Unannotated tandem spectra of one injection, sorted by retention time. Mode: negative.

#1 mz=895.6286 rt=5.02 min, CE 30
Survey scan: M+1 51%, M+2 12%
407.2788:82
408.2824:5
487.3416:100
488.3449:8
498.2886:3

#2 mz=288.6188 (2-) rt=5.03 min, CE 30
96.9599:3
288.6185:100
480.2781:3
481.2824:1

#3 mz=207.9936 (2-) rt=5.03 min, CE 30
79.9572:100
80.9651:7
96.9601:3
121.0289:10
127.8704:3
135.0446:2
168.0153:100
168.5172:12
199.0068:6
200.9861:15
207.9934:49
215.0021:5
227.3187:3
256.0725:9
319.1934:2
335.0226:4
336.0298:53
337.0324:10

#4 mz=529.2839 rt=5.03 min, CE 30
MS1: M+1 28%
96.9598:1
529.2798:100

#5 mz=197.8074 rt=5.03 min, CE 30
160.8416:24
162.8388:64
170.8215:1
197.8076:100

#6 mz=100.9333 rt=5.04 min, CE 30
73.0294:1
100.9333:100

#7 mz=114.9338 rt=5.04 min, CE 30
97.9310:2
99.9256:2
114.9338:100

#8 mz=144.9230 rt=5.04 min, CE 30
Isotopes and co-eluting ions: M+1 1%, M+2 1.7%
100.9333:100
144.9229:2

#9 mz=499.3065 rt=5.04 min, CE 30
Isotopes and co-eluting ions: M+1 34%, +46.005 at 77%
437.3065:2
499.3039:100

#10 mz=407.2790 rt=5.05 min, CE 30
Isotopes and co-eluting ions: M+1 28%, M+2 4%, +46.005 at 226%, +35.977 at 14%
407.1368:1
407.1666:1
407.2780:100
407.3915:1
407.4203:1

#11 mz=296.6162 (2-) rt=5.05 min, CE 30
96.9599:3
296.6159:100
496.2718:3
497.2787:1

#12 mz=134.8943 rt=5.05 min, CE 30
134.8674:3
134.8943:100
134.9217:1

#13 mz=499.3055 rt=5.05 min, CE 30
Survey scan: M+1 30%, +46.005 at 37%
437.3055:1
499.3041:100

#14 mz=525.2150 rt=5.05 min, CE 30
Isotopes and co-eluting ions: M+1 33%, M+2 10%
78.9589:13
96.9600:4
116.9282:31
152.9954:100
153.9989:6
171.0060:4
437.2663:31
438.2697:20

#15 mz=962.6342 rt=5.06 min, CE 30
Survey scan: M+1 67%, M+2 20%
554.3466:100
555.3502:7

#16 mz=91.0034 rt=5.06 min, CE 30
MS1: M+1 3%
44.9981:100

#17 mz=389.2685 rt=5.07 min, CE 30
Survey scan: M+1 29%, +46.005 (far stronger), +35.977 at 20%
389.1360:1
389.2681:100
389.4015:1

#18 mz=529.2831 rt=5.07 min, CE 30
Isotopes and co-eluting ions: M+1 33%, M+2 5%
58.9217:22
96.9599:8
100.9333:2
116.9280:3
412.8304:2
529.2816:100

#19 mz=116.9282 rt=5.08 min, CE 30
73.0293:1
99.9256:1
116.9282:100

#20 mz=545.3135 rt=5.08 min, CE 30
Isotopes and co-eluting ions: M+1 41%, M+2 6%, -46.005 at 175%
80.9651:1
499.1736:1
499.3032:1
545.3135:100

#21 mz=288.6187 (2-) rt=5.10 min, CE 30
96.9599:3
288.6186:100
480.2781:2
481.2814:1

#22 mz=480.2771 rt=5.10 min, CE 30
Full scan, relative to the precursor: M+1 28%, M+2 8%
96.9601:1
196.0381:1
283.2633:7
442.1016:1
480.2788:100

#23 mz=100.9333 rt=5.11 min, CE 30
99.9257:1
100.9333:100

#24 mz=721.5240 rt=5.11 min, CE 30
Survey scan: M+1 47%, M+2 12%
313.2375:98
314.2409:100
315.2437:34
407.2789:26
408.2825:42
409.2854:20

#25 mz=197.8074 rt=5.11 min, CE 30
160.8418:25
162.8387:64
197.8075:100

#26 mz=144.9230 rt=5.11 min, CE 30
100.9333:100

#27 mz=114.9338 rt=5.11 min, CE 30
97.9313:1
99.9257:2
114.9337:100

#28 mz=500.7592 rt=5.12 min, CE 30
79.9571:5
80.9650:4
96.9599:4
203.0825:4
296.1090:13
296.7034:3
297.1177:100
371.2621:4
388.2184:4
419.3187:3
420.2444:5
420.3164:4
465.3200:11

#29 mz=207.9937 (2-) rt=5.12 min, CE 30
79.9572:100
80.9652:4
121.0291:12
125.8732:8
127.8700:15
162.8387:3
163.8465:12
168.0154:86
168.5172:16
199.0066:6
200.9857:16
207.9939:53
215.0022:5
256.0737:10
335.0226:3
336.0306:48
336.0814:3
337.0334:7

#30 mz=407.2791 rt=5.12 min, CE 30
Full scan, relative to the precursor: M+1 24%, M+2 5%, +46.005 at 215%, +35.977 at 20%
407.1363:1
407.2781:100
407.3917:1
407.4194:1

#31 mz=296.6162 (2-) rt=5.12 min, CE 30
96.9598:3
296.6158:100
496.2732:3
497.2747:1

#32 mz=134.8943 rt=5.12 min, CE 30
134.8660:2
134.8942:100
134.9216:1

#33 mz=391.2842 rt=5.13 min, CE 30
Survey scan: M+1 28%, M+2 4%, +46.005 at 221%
345.2791:1
391.2831:100

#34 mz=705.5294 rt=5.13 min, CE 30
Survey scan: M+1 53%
297.1164:2
313.2375:100
314.2412:47
391.2843:9
392.2880:7

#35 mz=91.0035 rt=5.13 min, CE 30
44.9981:100

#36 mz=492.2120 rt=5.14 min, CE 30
96.9607:2
100.9335:5
101.9335:2
116.9282:5
117.9293:2
152.9961:1
196.0374:2
296.1087:2
297.1178:4
430.2103:2
433.2601:1
434.2628:1
447.3106:2
448.2230:2
473.2005:3
474.2015:27
475.2010:2
492.2093:100

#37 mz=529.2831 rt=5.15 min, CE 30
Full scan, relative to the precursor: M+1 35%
96.9599:1
297.1171:1
483.1808:2
529.2815:100

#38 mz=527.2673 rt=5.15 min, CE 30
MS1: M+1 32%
80.9648:1
96.9599:2
116.9282:1
117.9286:1
118.9264:1
152.9953:2
154.9993:1
439.2734:1
459.2704:1
483.2773:3
491.2046:1
527.2661:100

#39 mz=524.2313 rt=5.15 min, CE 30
78.9589:12
152.9953:100
171.0060:4
275.1192:3
437.2659:51
524.2295:33

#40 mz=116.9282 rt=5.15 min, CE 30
73.0294:1
99.9257:2
116.9282:100

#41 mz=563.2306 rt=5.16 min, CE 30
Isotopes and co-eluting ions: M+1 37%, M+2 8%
100.9333:100
116.9284:4
483.2195:6
501.2303:31
519.2407:17
527.2075:2
545.2296:3
563.2315:18

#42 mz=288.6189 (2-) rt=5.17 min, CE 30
96.9598:3
288.6186:100
480.2764:3
481.2801:1

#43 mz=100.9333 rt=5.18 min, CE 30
73.0294:1
100.9333:100

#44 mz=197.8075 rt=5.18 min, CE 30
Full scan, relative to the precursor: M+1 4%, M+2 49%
160.8417:25
162.8387:64
197.8075:100

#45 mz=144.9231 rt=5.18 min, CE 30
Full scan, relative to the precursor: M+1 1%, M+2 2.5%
100.9333:100
101.9336:2
144.9233:2

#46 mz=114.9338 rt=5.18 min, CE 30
97.9311:2
99.9255:2
114.9337:100

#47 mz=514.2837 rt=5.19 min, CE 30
91.1101:15
96.9597:15
138.9694:14
254.8786:14
384.7306:17
469.1982:20
479.3364:88
514.2873:100

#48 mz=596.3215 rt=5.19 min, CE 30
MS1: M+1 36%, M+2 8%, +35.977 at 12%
116.9283:1
188.0349:1
206.0450:1
311.2943:2
514.2827:1
516.2851:1
536.3688:1
578.3104:4
596.3197:100

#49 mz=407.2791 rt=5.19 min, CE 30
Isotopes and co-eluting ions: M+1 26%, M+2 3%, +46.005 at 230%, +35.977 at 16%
407.1356:1
407.2781:100
407.3913:1
407.4195:1

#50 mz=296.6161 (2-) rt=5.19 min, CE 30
96.9599:3
296.6158:100
496.2724:3
497.2770:1

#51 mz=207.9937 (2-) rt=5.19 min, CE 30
79.9572:100
80.9650:5
121.0291:12
125.8729:5
127.8702:11
130.5227:3
162.0488:3
163.8470:6
168.0153:94
168.5168:16
199.0068:8
200.9856:15
207.9937:60
215.0013:4
256.0739:9
335.0220:4
336.0297:52
337.0327:5

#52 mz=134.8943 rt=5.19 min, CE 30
134.8677:2
134.8942:100
134.9214:1

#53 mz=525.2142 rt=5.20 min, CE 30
78.9589:13
116.9283:7
152.9954:100
153.9989:6
171.0061:4
437.2662:29
438.2696:19

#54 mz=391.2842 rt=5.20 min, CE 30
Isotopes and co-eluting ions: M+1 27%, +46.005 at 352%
255.2326:3
391.2839:100

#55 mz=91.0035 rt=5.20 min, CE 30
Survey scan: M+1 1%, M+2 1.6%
44.9981:100

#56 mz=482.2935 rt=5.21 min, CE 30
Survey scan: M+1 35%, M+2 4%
96.9600:1
152.9957:1
160.8418:2
255.2325:7
482.2934:100

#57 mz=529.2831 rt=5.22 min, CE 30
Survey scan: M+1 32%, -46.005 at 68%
96.9600:1
116.9282:1
483.3107:1
485.2773:1
529.2809:100

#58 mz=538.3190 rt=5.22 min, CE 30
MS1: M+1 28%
78.9589:2
80.9649:2
96.9598:1
116.9281:1
140.0120:1
152.9955:15
171.0063:1
437.2679:2
438.2735:1
451.2816:5
493.2046:1
538.3188:100

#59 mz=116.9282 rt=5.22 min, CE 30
99.9256:2
116.9282:100

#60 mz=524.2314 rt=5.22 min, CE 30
78.9589:12
152.9954:100
171.0060:4
437.2661:50
524.2295:25

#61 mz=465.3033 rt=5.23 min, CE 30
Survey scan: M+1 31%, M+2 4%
96.9599:7
465.3026:100

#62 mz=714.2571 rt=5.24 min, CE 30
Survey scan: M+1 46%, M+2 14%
116.9282:100
117.9284:3
152.9956:4
255.2323:24
279.2318:6
458.2667:2
660.2264:3
696.2430:5

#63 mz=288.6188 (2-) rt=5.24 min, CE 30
96.9600:3
288.6185:100
480.2775:2
481.2832:1

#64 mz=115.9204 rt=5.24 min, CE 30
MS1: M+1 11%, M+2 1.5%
99.9256:7
115.9204:100

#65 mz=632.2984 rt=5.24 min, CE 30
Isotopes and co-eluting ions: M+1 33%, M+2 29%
455.3146:3
456.3177:3
570.1680:4
596.3211:100
597.3249:9

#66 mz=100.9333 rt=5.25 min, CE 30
99.9256:1
100.9333:100
101.0242:1

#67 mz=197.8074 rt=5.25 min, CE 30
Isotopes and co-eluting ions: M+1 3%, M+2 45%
160.8417:25
162.8387:65
197.8075:100

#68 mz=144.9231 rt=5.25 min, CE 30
100.9333:100
101.9335:2
144.9231:2

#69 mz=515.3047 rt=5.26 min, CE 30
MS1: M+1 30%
57.2570:4
515.3015:100

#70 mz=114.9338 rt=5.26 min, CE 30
97.9312:1
99.9256:2
114.9338:100

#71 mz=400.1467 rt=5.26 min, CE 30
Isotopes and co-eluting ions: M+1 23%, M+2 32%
99.9253:9
103.9125:28
118.8996:29
119.9071:14
124.0073:5
126.0029:2
135.9019:16
165.9005:2
199.8512:2
320.1799:4
321.2026:2
364.1698:63
400.1467:100

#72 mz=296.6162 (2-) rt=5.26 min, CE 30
96.9599:3
296.6159:100
496.2726:3
497.2763:1

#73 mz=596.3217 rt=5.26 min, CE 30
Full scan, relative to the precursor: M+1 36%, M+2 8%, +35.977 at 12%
146.0244:1
188.0343:1
206.0457:1
311.2949:3
514.2855:1
516.2842:2
536.3721:1
578.3111:3
596.3203:100

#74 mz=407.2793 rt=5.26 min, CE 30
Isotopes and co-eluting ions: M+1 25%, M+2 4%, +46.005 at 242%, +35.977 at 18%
407.1348:1
407.2778:100
407.4211:1

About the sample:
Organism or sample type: Mus musculus
Mass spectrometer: Thermo Orbitrap Exploris 120
Study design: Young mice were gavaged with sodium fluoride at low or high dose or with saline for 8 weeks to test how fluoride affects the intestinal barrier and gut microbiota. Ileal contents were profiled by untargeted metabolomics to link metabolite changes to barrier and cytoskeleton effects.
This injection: strain: C57BL/6J; dose: 12 mg/kg; time: 8 weeks; extract: 80% methanol-water; treatment: sodium fluoride (gavage); material: ileal contents
Title: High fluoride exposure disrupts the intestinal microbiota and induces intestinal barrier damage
